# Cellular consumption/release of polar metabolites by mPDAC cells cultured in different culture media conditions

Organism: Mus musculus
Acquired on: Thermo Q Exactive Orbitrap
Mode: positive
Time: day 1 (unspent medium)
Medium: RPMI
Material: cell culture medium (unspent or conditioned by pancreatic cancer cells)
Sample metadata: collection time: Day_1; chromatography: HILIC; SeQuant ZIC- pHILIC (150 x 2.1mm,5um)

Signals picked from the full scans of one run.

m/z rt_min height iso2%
469.437 6.54 6.1e5 -
241.155 6.54 5.7e5 -
221.093 6.54 3.1e5 -
132.135 6.54 2.6e5 -
195.088 6.54 2.5e5 -
274.275 6.54 2.5e5 -
523.456 6.54 2.0e5 -
444.271 6.54 1.8e5 -
173.137 6.54 1.7e5 -
287.218 6.54 1.7e5 -
753.984 6.54 1.6e5 -
301.951 6.54 1.2e5 -
416.215 6.54 1.1e5 -
159.549 6.56 5.3e5 -
86.094 6.56 2.5e5 -
150.113 6.56 2.1e5 -
132.075 6.56 2.0e5 -
132.129 6.56 2.0e5 -
224.326 6.56 1.9e5 -
132.038 6.56 1.9e5 -
115.618 6.56 1.9e5 -
753.796 6.56 1.9e5 -
469.814 6.56 1.8e5 -
162.562 6.56 1.7e5 -
400.888 6.56 1.6e5 -
184.731 6.56 1.6e5 -
232.648 6.56 1.6e5 -
98.826 6.56 1.4e5 -
454.006 6.56 1.2e5 -
88.810 6.56 1.1e5 -
132.126 6.58 5.6e5 -
199.181 6.58 4.6e5 -
294.446 6.58 2.3e5 -
350.418 6.58 2.1e5 -
188.445 6.58 1.7e5 -
152.945 6.58 1.7e5 -
104.427 6.58 1.6e5 -
753.786 6.58 1.6e5 -
256.782 6.58 1.5e5 -
94.785 6.58 1.5e5 -
